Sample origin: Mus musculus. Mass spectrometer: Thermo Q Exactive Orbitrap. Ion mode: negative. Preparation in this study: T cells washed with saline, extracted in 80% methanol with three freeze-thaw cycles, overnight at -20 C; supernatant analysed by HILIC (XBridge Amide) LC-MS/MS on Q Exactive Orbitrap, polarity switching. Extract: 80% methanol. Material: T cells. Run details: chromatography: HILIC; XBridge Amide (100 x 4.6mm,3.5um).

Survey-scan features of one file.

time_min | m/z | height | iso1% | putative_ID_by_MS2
7.44 | 92.0345 | 4.8e5 | - |
7.50 | 94.9905 | 1.8e6 | - |
7.50 | 132.9463 | 8.1e5 | - |
7.70 | 75.0089 | 2.5e6 | 2 |
7.76 | 146.0458 | 5.5e6 | 5 |
7.78 | 128.0353 | 9.7e7 | 6 |
7.78 | 171.0663 | 2.9e6 | 7 |
7.78 | 257.0778 | 1.6e6 | - | C10H13N2O6-
7.78 | 164.0120 | 1.4e6 | 4 |
7.81 | 89.1129 | 5.6e5 | - |
7.81 | 128.1869 | 5.5e5 | - |
7.84 | 89.0246 | 6.8e7 | 0 |
7.84 | 87.0090 | 1.1e6 | - |
7.84 | 187.0976 | 9.5e5 | 9 |
7.84 | 287.0519 | 6.4e5 | - |
7.95 | 135.0298 | 1.7e6 | 4 |
7.98 | 130.0510 | 5.6e5 | - |
8.07 | 89.0246 | 6.0e7 | - |
8.10 | 141.0169 | 5.9e6 | - |
8.21 | 148.0438 | 9.9e5 | 4 |
8.26 | 117.0193 | 3.1e6 | - |
8.26 | 116.9724 | 7.1e5 | - |
8.26 | 73.0296 | 5.8e5 | - |
8.29 | 141.0169 | 6.5e6 | - |
8.29 | 215.0327 | 7.0e5 | 6 |
8.32 | 89.0246 | 6.4e7 | - |
8.32 | 122.0247 | 1.6e6 | - | C6H4NO2-
8.32 | 75.0089 | 1.3e6 | - |
8.35 | 116.0717 | 1.1e7 | - | C5H10NO2-
8.38 | 131.0349 | 4.2e6 | 6 |
8.41 | 89.0219 | 5.0e5 | - |
8.44 | 122.0248 | 1.6e6 | - | C6H4NO2-
8.44 | 117.0193 | 1.5e6 | - |
8.46 | 92.0345 | 4.9e5 | - |
8.52 | 129.0193 | 1.6e6 | 5 |
8.55 | 237.0913 | 2.9e6 | 7 |
8.58 | 103.0036 | 5.1e6 | 3 |
8.60 | 89.0246 | 5.6e7 | - |
8.60 | 135.0298 | 2.7e6 | 4 |
8.66 | 306.0863 | 5.9e5 | 15 |
